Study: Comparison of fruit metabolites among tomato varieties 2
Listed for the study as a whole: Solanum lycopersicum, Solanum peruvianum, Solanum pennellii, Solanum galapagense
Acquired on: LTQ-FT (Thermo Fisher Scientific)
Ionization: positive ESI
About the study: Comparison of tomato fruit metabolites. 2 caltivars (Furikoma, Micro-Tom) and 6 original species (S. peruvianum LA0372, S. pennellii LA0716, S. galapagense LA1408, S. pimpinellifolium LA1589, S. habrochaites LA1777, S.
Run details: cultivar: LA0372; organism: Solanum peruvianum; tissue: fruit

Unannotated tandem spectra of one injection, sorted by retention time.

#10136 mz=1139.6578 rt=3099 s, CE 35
m/z: 1010.603,1053.554,1081.580,1082.596,1111.621,1121.578
int: 5,3,100,3,3,38

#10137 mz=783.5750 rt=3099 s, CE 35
m/z: 499.531,502.408,503.294,521.371,548.682,553.494,693.011,701.592,739.460,765.271
int: 34,62,35,30,22,100,28,26,22,38

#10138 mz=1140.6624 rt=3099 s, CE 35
m/z: 1011.625,1054.613,1081.724,1082.613,1083.533,1112.626,1121.911,1122.571
int: 4,3,16,100,3,3,7,39

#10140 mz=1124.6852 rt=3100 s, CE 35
m/z: 864.479,994.745,995.603,1038.555,1065.675,1066.614,1067.578,1096.628,1105.807,1106.641
int: 2,3,7,3,30,100,3,4,6,24

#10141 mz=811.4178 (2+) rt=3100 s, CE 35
m/z: 666.239,680.219,680.969,722.849,736.948,788.508,794.007,1066.511,1165.492,1166.469
int: 12,46,12,11,100,18,6,6,14,7

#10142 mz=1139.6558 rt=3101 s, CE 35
m/z: 1010.630,1053.598,1081.574,1082.547,1111.574,1121.553
int: 4,3,100,3,2,40

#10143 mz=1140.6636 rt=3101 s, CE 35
m/z: 1011.651,1054.589,1081.884,1082.572,1083.495,1112.719,1122.545
int: 3,3,14,100,4,3,47

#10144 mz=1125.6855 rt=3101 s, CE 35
m/z: 995.574,996.581,1038.597,1039.675,1066.601,1067.605,1096.631,1097.641,1106.558,1107.611
int: 5,7,3,4,80,100,3,3,17,28

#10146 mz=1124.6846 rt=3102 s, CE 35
m/z: 994.564,995.541,1038.709,1065.670,1066.600,1067.586,1096.649,1105.785,1106.696
int: 3,7,5,31,100,3,3,5,27

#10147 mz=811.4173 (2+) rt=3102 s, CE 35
m/z: 666.279,680.214,680.969,722.874,736.844,737.543,788.542,1066.565,1165.504,1222.521
int: 15,36,15,11,100,27,19,9,18,8

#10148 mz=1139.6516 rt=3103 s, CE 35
m/z: 1010.506,1053.538,1081.486,1082.736,1111.649,1121.602
int: 4,3,100,3,3,41

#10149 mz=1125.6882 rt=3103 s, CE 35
m/z: 995.570,996.596,1038.629,1066.044,1066.705,1067.615,1096.567,1097.560,1106.570,1107.668
int: 8,7,4,20,100,100,4,4,25,27

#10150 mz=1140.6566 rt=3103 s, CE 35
m/z: 1010.514,1011.540,1053.447,1054.664,1081.543,1082.552,1112.646,1121.590,1122.595
int: 3,4,2,4,68,100,3,23,41

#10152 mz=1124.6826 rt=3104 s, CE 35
m/z: 994.796,995.630,1038.631,1062.725,1065.757,1066.638,1067.648,1096.694,1105.702,1106.625
int: 3,6,4,2,31,100,4,4,6,26

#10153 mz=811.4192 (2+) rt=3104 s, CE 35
m/z: 666.240,680.208,680.940,722.737,736.924,788.348,793.611,1066.406,1165.508,1222.459
int: 11,36,15,9,100,14,10,7,15,6

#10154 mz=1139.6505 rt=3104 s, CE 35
m/z: 1010.534,1053.569,1081.561,1082.609,1111.561,1121.552
int: 3,3,100,3,3,42

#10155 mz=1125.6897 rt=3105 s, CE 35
m/z: 865.484,995.783,996.665,1038.522,1039.639,1066.590,1067.603,1097.668,1106.724,1107.610
int: 2,6,6,2,3,59,100,3,14,23

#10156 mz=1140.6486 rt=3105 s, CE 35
m/z: 1010.520,1011.609,1053.562,1054.533,1081.616,1082.593,1111.674,1112.684,1121.590,1122.600
int: 4,4,2,3,94,100,2,3,34,44

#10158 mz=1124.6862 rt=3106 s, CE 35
m/z: 995.695,1038.613,1066.468,1067.587,1096.704,1105.939,1106.642
int: 6,3,100,3,3,3,21

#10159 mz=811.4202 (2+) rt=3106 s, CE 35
m/z: 666.208,679.921,680.558,722.815,736.830,737.518,788.579,793.986,1164.546,1165.498
int: 13,11,49,13,100,25,19,10,8,18

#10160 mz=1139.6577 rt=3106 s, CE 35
m/z: 1010.594,1053.608,1081.568,1082.559,1111.556,1121.566
int: 4,4,100,3,3,38

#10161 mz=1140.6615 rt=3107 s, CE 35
m/z: 1011.618,1054.668,1081.513,1082.558,1083.536,1112.542,1121.581,1122.556
int: 4,3,40,100,2,2,15,41

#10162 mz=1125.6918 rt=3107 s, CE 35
m/z: 995.612,996.616,1038.606,1039.576,1066.601,1067.611,1096.576,1097.644,1106.589,1107.595
int: 6,4,3,3,100,69,3,3,23,19

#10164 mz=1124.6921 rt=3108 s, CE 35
m/z: 995.643,1038.600,1066.501,1067.648,1096.711,1106.597
int: 5,3,100,3,2,25

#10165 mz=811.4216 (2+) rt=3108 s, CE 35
m/z: 666.599,680.399,722.807,736.779,737.463,788.266,788.975,793.530,1164.485,1165.492
int: 14,59,14,100,35,15,8,9,10,18

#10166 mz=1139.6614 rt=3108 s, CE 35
m/z: 1010.458,1053.548,1081.550,1082.518,1111.492,1121.557
int: 5,3,100,4,3,40

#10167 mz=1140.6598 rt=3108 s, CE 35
m/z: 1011.613,1054.640,1081.654,1082.572,1083.599,1112.574,1121.738,1122.633
int: 5,3,43,100,3,4,16,43

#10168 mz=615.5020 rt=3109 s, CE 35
m/z: 335.254,489.491,505.367,517.407,523.521,531.577,541.396,559.565,579.445,597.450
int: 7,8,14,9,26,8,19,11,7,100

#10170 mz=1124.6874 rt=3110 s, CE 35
m/z: 864.608,994.562,995.632,1038.648,1065.971,1066.609,1067.546,1096.500,1106.622
int: 2,2,8,4,22,100,5,4,31

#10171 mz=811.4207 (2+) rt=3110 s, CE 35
m/z: 666.211,680.257,681.028,722.925,736.791,737.465,788.328,789.061,793.670,1165.580
int: 14,47,17,15,100,28,14,10,13,17
